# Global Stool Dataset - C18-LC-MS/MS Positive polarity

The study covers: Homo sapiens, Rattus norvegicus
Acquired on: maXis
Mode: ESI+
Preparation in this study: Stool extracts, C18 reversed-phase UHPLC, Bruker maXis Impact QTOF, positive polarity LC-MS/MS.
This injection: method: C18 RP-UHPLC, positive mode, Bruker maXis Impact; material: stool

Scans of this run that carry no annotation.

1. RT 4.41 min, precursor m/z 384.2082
strong (>30%): 384.2058 180.1020
medium (5-30%): 260.1293 309.0812 123.0483 140.1074 136.0784 215.1449 144.0818 212.1116 281.0800 134.0609 151.0453 177.1160 253.0892 99.0443 201.1261 382.1318

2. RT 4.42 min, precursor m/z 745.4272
strong (>30%): 745.4277
weak (<5%): 742.3872 742.4732 201.1259 743.3954 245.1141 743.2683 301.1581 133.0852 229.1582 187.1090 159.0975 136.0786 318.1349 332.1411 741.3911 233.1626 230.1144

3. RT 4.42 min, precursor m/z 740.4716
strong (>30%): 133.0872 177.1145
medium (5-30%): 175.0987 723.4459 136.0788 265.1633 180.1032 219.1282 159.0933 229.1566 131.0736 228.1343 724.4511 200.1490 303.1801 350.1525 219.1544 268.1403

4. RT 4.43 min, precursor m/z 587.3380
strong (>30%): 197.1310
medium (5-30%): 134.0984 223.1468 587.3384 198.1331 180.1054 229.1589 185.1675 136.0790 373.2104 215.1435 217.1411 155.0870 585.3199 303.1734 193.0880 171.1122 269.1535

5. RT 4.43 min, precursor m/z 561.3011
strong (>30%): 201.1250 129.1038
medium (5-30%): 180.1026 229.1224 200.1414 147.0780 141.1052 202.1286 243.1357 270.1143 120.0817 183.1176 156.1047 288.1211 187.1104 199.1797 437.2065 217.0839

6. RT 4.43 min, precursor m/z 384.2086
strong (>30%): 180.1037 384.2101 309.0793 382.1521 136.0754 313.1049 254.0974 323.1509 215.1418 326.0845 148.0744 148.1058 262.1318 196.0619 281.0804 323.1010 207.1146
medium (5-30%): 91.0561

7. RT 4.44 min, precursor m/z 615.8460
strong (>30%): 229.1564 226.1571 159.0783 131.0825
medium (5-30%): 120.0819 246.1109 244.1328 129.1049 493.2948 230.1602 157.0978 412.2551 185.0940 147.0773 313.1903 472.2917 325.2277 136.0772

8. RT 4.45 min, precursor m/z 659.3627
strong (>30%): 229.1570 228.0989 215.1409 226.1567 157.0613
medium (5-30%): 333.1429 246.1116 175.0725 120.0803 129.1026 185.0964 230.1614 582.3647 201.1217 300.1540 493.2948 136.0752 412.2670

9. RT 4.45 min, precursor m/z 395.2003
strong (>30%): 271.1230 272.1283
medium (5-30%): 226.1251 180.1033 212.1085 254.1889 120.0821 124.0781 209.1664 141.1024
weak (<5%): 162.0918 181.1085 273.1316 227.1306 198.0918 136.0751 187.1442 171.1144

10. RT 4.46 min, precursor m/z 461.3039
strong (>30%): 461.3055 415.2980 332.2236
medium (5-30%): 120.0815 180.1053 397.2899 166.0878 159.0915 221.0851 346.2379 215.1404 173.1280 139.0370 187.1450 276.0848 181.1354 416.2964 124.0759

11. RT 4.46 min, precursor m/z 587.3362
strong (>30%): 197.1321 263.1410 229.1574 134.0968 587.3351 223.1486 136.0770 120.0813 180.1023 129.1041 130.0879 130.0547 159.0953 212.0775 155.0821
medium (5-30%): 541.3330 234.1257 209.1355

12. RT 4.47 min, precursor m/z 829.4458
strong (>30%): 829.4466
weak (<5%): 177.1147 303.1723 182.0798 166.0871 301.1501 136.0752 281.1615 827.4048 235.0696 155.0717 133.0861 145.0681 270.1891 668.3187 120.0809 209.0876 247.0658

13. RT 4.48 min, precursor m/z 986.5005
strong (>30%): 213.1243 774.3828 341.1840 986.4991 775.3887 646.3248 547.2559
medium (5-30%): 323.1736 757.3549 629.2976 400.1858 647.3239 172.0736 116.0719 324.1610 758.3611 383.1598 209.0951

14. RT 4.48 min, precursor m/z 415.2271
strong (>30%): 159.0927 294.1594 272.1781 255.1495 180.1035 391.1964 143.1182 293.1542 272.1442 170.0625 349.1865
medium (5-30%): 166.0897 144.0819 187.0901 130.0656 393.2103 120.0805 200.1447

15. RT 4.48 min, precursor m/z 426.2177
strong (>30%): 180.1035 426.2178
medium (5-30%): 181.1057 124.0774 303.1704
weak (<5%): 138.0941 159.0907 424.2167 166.0878 302.1628 178.0872 375.1944 423.2105 147.1179 206.0854 162.0901 226.0805 424.1821

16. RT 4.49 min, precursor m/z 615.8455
strong (>30%): 215.1404 272.1772 316.1889
medium (5-30%): 159.0923 216.1434 300.1718 199.1086 401.2205 273.1800 229.1563 255.1506 200.1457 171.1136 384.1940 317.1928 226.1566 298.1766 340.1693

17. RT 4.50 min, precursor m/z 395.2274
strong (>30%): 271.1215 272.1272
medium (5-30%): 120.0814 177.1108 180.1030 212.1094 226.1228 124.0780 133.0865 141.1047 130.0679 303.1702 393.2039 182.1055 177.0529 110.0705 121.0840 144.0792

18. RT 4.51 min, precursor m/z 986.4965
strong (>30%): 774.3762 213.1241 646.3185 775.3844 331.0832 757.3503 986.4948 341.1821 548.2529 400.1820
medium (5-30%): 547.2521 303.1703 116.0702 219.1500 323.1704 375.2109 519.2599 263.1009

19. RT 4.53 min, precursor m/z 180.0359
strong (>30%): 165.0123 137.0171
medium (5-30%): 180.0367 166.0156 138.0201
weak (<5%): 110.0046 139.0124 167.0083 93.0444 106.0706

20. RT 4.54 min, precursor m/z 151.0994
strong (>30%): 108.0816 122.0982 136.0767 120.0830 106.0656 121.0855
medium (5-30%): 119.0778 137.0786 107.0716 109.0805 134.0964 136.0521 124.0746 92.0487 151.0986 104.0495 149.0688 123.1023

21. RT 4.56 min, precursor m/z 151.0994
strong (>30%): 136.0750 121.0880 108.0807
medium (5-30%): 122.0962 120.0802 123.0998 137.0757 106.0648 109.0658 118.0667 107.0739 90.9344 91.0520 92.0505 93.0582 134.0951 124.0743 130.0655

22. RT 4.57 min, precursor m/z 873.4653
strong (>30%): 873.4664
weak (<5%): 376.1473 175.0793 543.2524 102.0577 173.0901 116.0722 181.0479 215.1408 869.5045 300.1566 466.1525 245.1257 871.3527 459.2328 358.1641 581.3408 301.1350

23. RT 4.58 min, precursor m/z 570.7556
strong (>30%): 120.0803 166.0859 223.1070
medium (5-30%): 177.1010 172.0720 283.1031 310.1392 121.0839 568.2089 453.1779 229.1554 238.0815 169.0597 207.1118 169.0944 551.1839 567.2253 286.1143

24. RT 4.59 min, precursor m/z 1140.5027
strong (>30%): 1140.5040 667.2749 568.2100
medium (5-30%): 668.2750 569.2079 684.3042 551.1813 815.3421 814.3481 1123.4912 622.2528 685.3043 1122.4944 650.2490 471.1931 831.3747 454.1709 585.2322

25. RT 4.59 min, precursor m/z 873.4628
strong (>30%): 873.4626
weak (<5%): 105.0693 215.1361 853.3806 136.0760 221.1398 303.1695 247.1174 255.0735 221.1217 132.0804 243.1043 359.1519 413.1814 185.0859 99.0457 229.1555 282.1087

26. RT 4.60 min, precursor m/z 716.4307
strong (>30%): 244.1284 261.1590 374.2418
medium (5-30%): 233.1638 147.0762 245.1316 262.1621 375.2448 473.3092
weak (<5%): 343.1958 120.0807 227.1002 234.1685 474.3162 445.3153 181.0461 185.1637 213.1588

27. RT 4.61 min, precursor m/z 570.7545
strong (>30%): 120.0808 166.0851 223.1067 310.1374
medium (5-30%): 177.1017 229.1536 145.0599 567.7944 167.0872 129.1023 229.0931 568.3003 238.0788 340.1261 217.0979 155.0803 180.1017 568.2123

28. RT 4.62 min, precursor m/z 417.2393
strong (>30%): 180.1021 159.0895 272.1736 170.0609 294.1545 130.0659 255.1513 193.0949
medium (5-30%): 138.0918 187.0859 265.1059 144.0781 160.0946 292.1383 200.1413 124.0751 206.1161 227.1514

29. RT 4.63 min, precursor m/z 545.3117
strong (>30%): 133.0856 201.1198 187.1427 120.0809 229.1533 180.1009 261.1315 159.0908 111.0429 542.7806 284.1590 302.1720 173.1252 166.0860 155.0715 143.1172 171.0726 239.1499

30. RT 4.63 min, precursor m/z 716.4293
strong (>30%): 244.1279 261.1583 374.2414
medium (5-30%): 233.1637 245.1295 147.0751 262.1604 343.1943 229.1517 120.0803 375.2432 473.3065 159.0887 401.2018 445.3145
weak (<5%): 227.1024 211.1397 243.1673

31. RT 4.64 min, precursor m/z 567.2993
strong (>30%): 567.2949
medium (5-30%): 564.2847 564.7881 120.0805 565.2890 166.0856 261.1294 229.1538 349.1797 180.1017 133.0822 129.1005 243.1231 393.2048 199.0945 223.1086 136.0765 481.2574

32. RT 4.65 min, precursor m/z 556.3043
strong (>30%): 133.0856 261.1292 393.2109 215.1363 349.1803 166.0848 305.1544 437.2341 243.1290 180.1004 217.1049 213.1605 155.0687 303.1337 481.2620 301.1509 269.1293
medium (5-30%): 521.2538

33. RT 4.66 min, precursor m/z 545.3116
strong (>30%): 133.0855 129.1009 201.1192 159.0882 120.0805 177.1094 229.1516 143.1169 166.0852 110.0685 136.0747 155.0689 137.0575 331.1650 237.1224 224.0874
medium (5-30%): 182.0781 263.1340

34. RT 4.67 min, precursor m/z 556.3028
strong (>30%): 120.0784 180.0995 437.2322 261.1302 393.2038 349.1799 217.1008 187.1009 215.1391 481.2599 262.1101 303.1646 385.1732 258.1043 394.2025 165.0915 159.0902 173.1300

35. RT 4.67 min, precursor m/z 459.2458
strong (>30%): 180.0998 185.1628 99.0416 335.2197 133.0844 159.0892
medium (5-30%): 349.1850 303.1445 287.1420 347.1682 261.1576 166.0872 393.2073 132.0764 150.0563 156.0758 141.0703 181.1019

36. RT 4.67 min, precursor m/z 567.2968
strong (>30%): 567.2935
medium (5-30%): 133.0851 564.7888 564.2874 180.1014 349.1819 393.2074 437.2333 159.1136 565.2793 120.0800 129.0986 124.0745 217.1012 243.1224 229.1503 199.0958 177.1120

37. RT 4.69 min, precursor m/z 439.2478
strong (>30%): 133.0874 180.1008 177.1105 120.0787 124.0752 166.0841 191.0320 207.1143 243.0653 314.1595 306.1641 136.0760 303.1672 283.0720 210.0624 102.0694 110.0696 279.1813

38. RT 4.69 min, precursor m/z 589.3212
strong (>30%): 586.2960 586.7999 587.2972 290.1335 437.2283 177.1117
medium (5-30%): 180.1003 393.2060 120.0809 133.0841 261.1250 303.1655 438.2381 525.2778 229.1517 302.0766 215.1388 95.0492

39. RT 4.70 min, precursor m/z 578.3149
strong (>30%): 349.1776 437.2339 133.0832 201.1209 393.2054 481.2595 180.1010 120.0812 305.1512 261.1268 111.0429 217.1023 129.0999 263.1357 110.0672 350.1859 177.1095 261.1575

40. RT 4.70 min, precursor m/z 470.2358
strong (>30%): 346.1599 301.1627 346.1112 470.2375
medium (5-30%): 347.1628 110.0698 156.0752 287.1464 302.1676 256.1044 201.1206 271.1257 166.0868 467.2893 136.0720 180.0996 129.1000 344.1688

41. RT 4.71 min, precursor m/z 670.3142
strong (>30%): 186.1224 214.1169 120.0799
medium (5-30%): 361.1848 223.1057 166.0857 235.1047 457.2038 310.1366 169.0960 207.1126 274.1156 141.1013 187.1256 215.1213 292.1255 362.1837 439.1944

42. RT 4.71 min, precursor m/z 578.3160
strong (>30%): 437.2354 349.1777 261.1274 166.0845 305.1544 120.0790 263.1367 136.0742 217.1050 180.0996 155.0688 133.0863 393.2072 201.1236 481.2568 111.0447 578.3189 129.1022

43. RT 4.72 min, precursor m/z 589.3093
strong (>30%): 589.3073
medium (5-30%): 586.7999 586.2997 133.0855 180.1000 437.2306 587.3008 349.1822 177.1092 393.2033 305.1554
weak (<5%): 215.1352 481.2601 229.1198 201.1210 525.2811 467.2475 261.1295

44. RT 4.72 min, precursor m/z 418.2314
strong (>30%): 294.1545 159.0902 293.1475 193.0958 220.1315 187.0857 249.1583 170.0587
medium (5-30%): 258.1587 130.0643 180.0996 166.0844 418.2273 186.1274 295.1588 206.1150 241.1324 205.0955

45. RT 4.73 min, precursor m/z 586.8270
strong (>30%): 133.0853 481.2558 564.2924 180.0971 229.1524 437.2332 349.1804 120.0808 155.0716 525.2820 321.1180 393.2025 261.1300 565.2798 201.1223 177.1114 136.0753 229.1161

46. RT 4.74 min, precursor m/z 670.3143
strong (>30%): 186.1224 214.1161 120.0800
medium (5-30%): 361.1857 235.1069 166.0831 223.1049 207.1126 457.2038 169.0960 310.1375 362.1864 141.1029 274.1151 215.1248 187.1248 129.1013 439.1936

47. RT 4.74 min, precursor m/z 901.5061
strong (>30%): 244.1283 658.3862 559.3203 446.2350 299.1678 186.0860
medium (5-30%): 545.3074 343.1947 261.1569 630.3884 233.1619 659.3912 418.2412 901.5060 546.3033 517.3085 285.1494 531.3238

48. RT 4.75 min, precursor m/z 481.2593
strong (>30%): 156.0761 180.1012 438.2935 110.0711 120.0811 133.0866 435.2149 349.1811 136.0742 201.1220
medium (5-30%): 166.0846 207.1112 246.1114 247.1029 171.1112 325.1153 466.2850 479.2477

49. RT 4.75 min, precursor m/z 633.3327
strong (>30%): 633.3331
medium (5-30%): 630.3283 217.1003 481.2585 630.8240 261.1289 120.0785 244.1250 155.0708 631.3387 130.0840 393.2090 180.1010 243.1278 166.1217 136.0736
weak (<5%): 437.2298 349.1826

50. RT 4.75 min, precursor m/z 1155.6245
strong (>30%): 1155.6263
medium (5-30%): 155.0704 569.2878 191.0887 570.2899 303.1689 830.8929 244.0900 301.1078 554.2180 177.1105 312.1620 375.2045 679.3082 461.1158 345.1306 467.2784 942.4193

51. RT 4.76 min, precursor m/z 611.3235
strong (>30%): 611.3202
medium (5-30%): 608.8159 608.3083 344.1666 133.0846 343.1637 437.2323 609.3129 217.1029
weak (<5%): 305.1555 349.1782 137.0602 111.0411 129.1018 177.1120 261.1301 393.2073 609.8137

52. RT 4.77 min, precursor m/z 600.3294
strong (>30%): 133.0852 305.1539 437.2311 261.1306 393.2022 349.1799 481.2562 217.1005 243.1216 229.1494 120.0811 394.2158 166.0854 197.1248 565.2755
medium (5-30%): 173.0777 229.1110 180.1027

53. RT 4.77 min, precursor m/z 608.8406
strong (>30%): 343.1621
medium (5-30%): 344.1663 607.3069 133.0847 437.2295 177.1124 465.2217 393.2081 305.1549 349.1814 466.2293 464.2126 467.2333 287.1449 261.1280 129.1031 481.2630 217.1004

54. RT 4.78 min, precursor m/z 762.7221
strong (>30%): 173.1269 201.1223
medium (5-30%): 202.1231 229.1169 700.8674 401.7343 429.2282 174.1304 187.1046 298.1396 215.1383 177.0892 120.0800 637.3401 411.2270 184.0745 559.3109 136.0716

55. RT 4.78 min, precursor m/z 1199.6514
strong (>30%): 1199.6537
weak (<5%): 155.0690 133.0844 177.1100 640.3003 204.0857 181.0485 221.1352 509.2047 334.1352 344.1971 1000.4507 243.1224 180.1136 1197.6752 722.3381 214.1233 395.1871

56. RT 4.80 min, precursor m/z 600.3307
strong (>30%): 481.2605 133.0845 437.2346 393.2053 349.1808 215.1368 120.0800 394.2112 319.1606 261.1291 341.1461 221.1265 177.1104 331.1715 438.2332 201.1235 180.1006 245.1101

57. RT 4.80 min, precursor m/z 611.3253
strong (>30%): 611.3198 133.0851
medium (5-30%): 177.1115 344.1660 608.8102 166.0845 343.1623 608.3081 437.2310 136.0745 134.0874 180.0992 609.3170 243.1213 341.1459 155.0710 393.2025 305.1569

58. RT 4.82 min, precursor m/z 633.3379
strong (>30%): 633.3344
medium (5-30%): 630.3265 630.8287 133.0846 166.0858 631.3282 177.1103 261.1293 319.1635 148.0761 509.2066 305.1532 301.1506 287.1505
weak (<5%): 437.2334 349.1837 393.2051 508.2011

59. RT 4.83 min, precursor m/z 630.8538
strong (>30%): 133.0862 393.2059 261.1286 437.2344 305.1546 166.0887 177.1102 481.2614 608.3231 155.0698 180.1044 195.1221 375.2030 331.1691 525.2832 120.0803 349.1807
medium (5-30%): 221.1358

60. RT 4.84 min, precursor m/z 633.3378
strong (>30%): 633.3350
medium (5-30%): 630.3268 343.1642 630.8283 133.0848 631.3331 177.1097 305.1543 349.1827 393.2041 481.2570 301.1509
weak (<5%): 229.1556 111.0432 437.2333 273.1580 166.0846 143.1181

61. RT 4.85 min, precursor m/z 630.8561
strong (>30%): 133.0856 177.1111 481.2617 180.1013 437.2354 305.1563 137.0589 608.8163 155.0701 393.2096 349.1816 229.1571 301.1515 261.1293 343.1659 131.0693 175.0927 217.1022

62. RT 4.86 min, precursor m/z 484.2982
strong (>30%): 484.2994 156.0768
medium (5-30%): 420.2821 466.2889 110.0703 438.2935 180.1004 358.1850 421.2871 293.2088 440.3069 345.1444 177.1118 137.0616 157.0798 439.2916 295.2249 166.0837

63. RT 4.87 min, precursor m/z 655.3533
strong (>30%): 655.3480
medium (5-30%): 652.3432 133.0859 652.8411 177.1109 653.3433 349.1776 303.1318 393.2076 481.2594 261.1272
weak (<5%): 136.0773 159.0914 305.1566 375.2000 287.1465 437.2343 215.1378

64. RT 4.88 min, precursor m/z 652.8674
strong (>30%): 133.0849 437.2320 481.2633 177.1105 305.1566 261.1274 303.1313 349.1826 393.2043 331.1758 287.1481 217.1051
medium (5-30%): 173.0780 350.1822 136.0750 239.1469 155.0697 569.3116

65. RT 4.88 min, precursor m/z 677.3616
strong (>30%): 677.3610
medium (5-30%): 341.1471 133.0854 187.1056 674.3521 437.2393 180.1017 251.1015 136.0736 357.1397 143.1167 305.1582 159.1106 263.1392 302.1372 161.0978 349.1815 337.1140

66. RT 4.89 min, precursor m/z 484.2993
strong (>30%): 484.3003 466.2895 420.2833 349.1391
medium (5-30%): 180.0995 438.2935 110.0708 156.0768 168.0643 345.1441 467.2881 182.0814 166.0875 138.0914 120.0812 327.1581 136.0757 139.1093

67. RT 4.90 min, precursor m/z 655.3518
strong (>30%): 655.3511
medium (5-30%): 652.3384 653.3452 652.8442 133.0870 437.2330 393.2083 261.1303 177.1106 481.2602
weak (<5%): 349.1809 166.0853 303.1331 331.1735 653.8481 243.1221 525.2834 301.1580

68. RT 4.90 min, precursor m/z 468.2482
strong (>30%): 344.1725
medium (5-30%): 345.1748 285.1597 343.1641 468.2480 271.1438
weak (<5%): 286.1620 283.1422 110.0712 466.2914 156.0748 347.1700 225.1372 180.1024 344.2244

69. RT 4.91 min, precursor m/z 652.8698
strong (>30%): 133.0856 437.2365 177.1107 349.1808 481.2581 525.2877 393.2056 303.1311 305.1575 229.1550
medium (5-30%): 375.1978 180.1007 287.1458 243.1264 221.1371 261.1287 304.1363 239.1446

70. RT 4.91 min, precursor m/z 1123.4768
strong (>30%): 667.2780 668.2776 568.2084
medium (5-30%): 814.3463 551.1809 569.2134 454.1686 650.2529 550.1998 622.2524 639.2864 901.3776 283.1028 669.2818 815.3506 524.1901 623.2614 457.2128

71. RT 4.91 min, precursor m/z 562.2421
strong (>30%): 120.0803 166.0864 223.1069 283.1034
medium (5-30%): 177.1010 207.1113 340.1230 551.1836 141.1006 186.1240 180.1024 117.0685 229.0893 169.0606 455.1602 534.1578 172.0725 262.0853

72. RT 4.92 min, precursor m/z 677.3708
strong (>30%): 677.3638
medium (5-30%): 674.3557 133.0862 177.1110 674.8582 350.1340 675.3611 341.1479
weak (<5%): 349.1827 437.2347 136.0757 393.2087 287.1470 207.1125 261.1328 449.2008 111.0431 438.2400

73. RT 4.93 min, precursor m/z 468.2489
strong (>30%): 344.1728
medium (5-30%): 345.1750 285.1593 343.1654 468.2487 156.0757 180.1019 271.1443 346.1789 466.2910
weak (<5%): 286.1623 110.0715 347.1733 212.1294 329.1460 420.2909 283.1435 270.1351

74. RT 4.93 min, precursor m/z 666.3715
strong (>30%): 133.0860 393.2097 481.2605 437.2353 525.2891 261.1278 217.1053 177.1117
medium (5-30%): 215.1378 350.1905 303.1677 229.1155 199.0930 349.1849 569.3138 342.2025 303.1317 137.0611
